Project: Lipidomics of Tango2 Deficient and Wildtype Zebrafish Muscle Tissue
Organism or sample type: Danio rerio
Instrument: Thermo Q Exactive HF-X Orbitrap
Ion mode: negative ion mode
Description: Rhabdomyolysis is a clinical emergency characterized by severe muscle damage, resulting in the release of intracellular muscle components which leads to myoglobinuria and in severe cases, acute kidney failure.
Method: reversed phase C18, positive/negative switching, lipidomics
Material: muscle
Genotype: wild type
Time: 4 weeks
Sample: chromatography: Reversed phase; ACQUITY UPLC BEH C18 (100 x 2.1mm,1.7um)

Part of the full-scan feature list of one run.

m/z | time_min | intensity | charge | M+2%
217.865 | 18.08 | 2.6e5 | - | -
440.996 | 18.08 | 2.3e5 | - | -
745.561 | 18.11 | 4.5e5 | - | -
248.996 | 18.11 | 2.3e5 | - | -
805.582 | 18.13 | 8.4e5 | - | -
830.594 | 18.16 | 3.5e5 | - | -
867.085 | 18.16 | 2.0e5 | - | -
862.630 | 18.18 | 1.1e6 | - | -
612.040 | 18.18 | 3.1e5 | - | -
852.574 | 18.18 | 3.0e5 | - | -
344.996 | 18.18 | 2.3e5 | - | -
839.092 | 18.18 | 1.9e5 | - | -
365.003 | 18.18 | 1.5e5 | - | -
203.832 | 18.18 | 1.5e5 | - | -
800.547 | 18.20 | 3.8e5 | - | -
804.578 | 18.23 | 1.6e6 | - | -
790.543 | 18.23 | 8.9e5 | 1 | -
850.565 | 18.23 | 7.3e5 | - | -
778.562 | 18.23 | 6.5e5 | - | -
802.563 | 18.23 | 6.5e5 | - | -
826.561 | 18.23 | 4.8e5 | 1 | -
824.547 | 18.23 | 4.6e5 | - | -
832.610 | 18.23 | 4.4e5 | - | -
718.539 | 18.23 | 4.1e5 | - | -
806.589 | 18.23 | 3.6e5 | - | -
764.524 | 18.23 | 3.1e5 | - | -
460.155 | 18.23 | 2.0e5 | - | -
878.596 | 18.23 | 1.9e5 | - | -
876.578 | 18.23 | 1.6e5 | - | -
744.557 | 18.25 | 8.9e5 | - | -
742.540 | 18.25 | 4.7e5 | - | -
828.578 | 18.25 | 4.1e5 | 1 | -
762.509 | 18.25 | 4.1e5 | - | -
740.524 | 18.25 | 2.9e5 | - | -
451.018 | 18.28 | 3.3e5 | - | -
1007.262 | 18.28 | 2.7e5 | - | -
766.542 | 18.30 | 3.8e5 | - | -
217.850 | 18.30 | 2.2e5 | - | -
218.886 | 18.32 | 6.7e5 | - | -
851.566 | 18.32 | 5.1e5 | - | -
1075.077 | 18.35 | 3.5e5 | - | -
861.606 | 18.35 | 2.6e5 | - | -
218.879 | 18.35 | 1.8e5 | - | -
862.523 | 18.42 | 2.7e5 | - | -
235.926 | 18.42 | 1.8e5 | - | -
245.079 | 18.44 | 1.9e5 | - | -
311.169 | 18.47 | 2.1e5 | - | -
200.858 | 18.47 | 1.9e5 | - | -
862.611 | 18.49 | 1.3e6 | 1 | -
210.949 | 18.49 | 2.0e5 | - | -
434.026 | 18.52 | 3.3e5 | - | -
266.986 | 18.52 | 2.4e5 | - | -
301.689 | 18.55 | 5.0e5 | - | -
440.996 | 18.62 | 2.7e5 | - | -
680.029 | 18.62 | 2.2e5 | - | -
320.996 | 18.62 | 2.1e5 | - | -
877.087 | 18.62 | 2.0e5 | - | -
521.021 | 18.65 | 3.2e5 | - | -
218.895 | 18.67 | 5.7e5 | - | -
344.996 | 18.67 | 1.9e5 | - | -
265.851 | 18.72 | 2.5e5 | - | -
415.016 | 18.72 | 2.1e5 | - | -
862.625 | 18.74 | 1.1e6 | 1 | -
599.049 | 18.74 | 2.3e5 | - | -
209.833 | 18.74 | 2.0e5 | - | -
878.079 | 18.77 | 2.7e5 | - | -
855.093 | 18.77 | 2.6e5 | - | -
612.039 | 18.77 | 2.3e5 | - | -
539.030 | 18.79 | 2.7e5 | - | -
248.973 | 18.79 | 2.0e5 | - | -
460.155 | 18.82 | 2.4e5 | - | -
862.609 | 18.84 | 1.3e6 | - | -
863.502 | 18.84 | 7.5e5 | - | -
861.605 | 18.84 | 2.7e5 | - | -
436.027 | 18.87 | 3.1e5 | - | -
923.164 | 18.87 | 2.3e5 | - | -
218.980 | 18.89 | 3.2e5 | - | -
201.835 | 18.92 | 3.4e5 | - | -
218.882 | 18.92 | 2.4e5 | - | -
680.028 | 18.94 | 2.2e5 | - | -
218.890 | 18.96 | 6.4e5 | - | -
332.113 | 18.99 | 2.0e5 | - | -
440.997 | 18.99 | 1.8e5 | - | -
235.926 | 19.01 | 3.2e5 | - | -
1666.962 | 19.01 | 3.1e5 | - | -
245.079 | 19.01 | 2.4e5 | - | -
324.990 | 19.01 | 1.9e5 | - | -
491.048 | 19.04 | 2.7e5 | - | -
218.897 | 19.06 | 4.7e5 | - | -
558.039 | 19.09 | 2.6e5 | - | -
1075.077 | 19.11 | 3.0e5 | - | -
385.009 | 19.14 | 2.2e5 | - | -
218.887 | 19.16 | 6.3e5 | - | -
301.674 | 19.16 | 3.6e5 | - | -
471.024 | 19.16 | 2.9e5 | - | -
863.617 | 19.18 | 5.2e5 | - | -
612.040 | 19.21 | 2.5e5 | - | -
864.544 | 19.23 | 4.7e5 | - | -
230.956 | 19.30 | 3.1e5 | - | -
919.167 | 19.30 | 2.6e5 | - | -
839.091 | 19.33 | 3.6e5 | - | -
210.949 | 19.33 | 3.1e5 | - | -
332.997 | 19.33 | 1.9e5 | - | -
440.996 | 19.33 | 1.6e5 | - | -
218.891 | 19.38 | 1.0e6 | - | -
249.978 | 19.38 | 1.8e5 | - | -
862.607 | 19.40 | 1.2e6 | - | -
599.048 | 19.40 | 2.1e5 | - | -
862.523 | 19.42 | 3.1e5 | - | -
218.898 | 19.45 | 4.7e5 | - | -
863.607 | 19.50 | 4.3e5 | - | -
861.621 | 19.50 | 3.5e5 | - | -
867.084 | 19.50 | 2.5e5 | - | -
471.024 | 19.54 | 2.7e5 | - | -
539.788 | 19.54 | 2.3e5 | - | -
612.039 | 19.57 | 2.2e5 | - | -
809.099 | 19.57 | 1.9e5 | - | -
301.688 | 19.59 | 4.3e5 | - | -
218.888 | 19.61 | 4.1e5 | - | -
878.080 | 19.61 | 2.8e5 | - | -
226.971 | 19.64 | 1.9e5 | - | -
862.547 | 19.66 | 2.5e5 | - | -
822.083 | 19.69 | 2.3e5 | - | -
385.009 | 19.69 | 1.9e5 | - | -
863.619 | 19.71 | 4.5e5 | - | -
861.055 | 19.73 | 2.3e5 | - | -
397.227 | 19.76 | 2.0e5 | - | -
862.524 | 19.78 | 2.5e5 | - | -
863.597 | 19.88 | 4.1e5 | - | -
471.024 | 19.88 | 2.4e5 | - | -
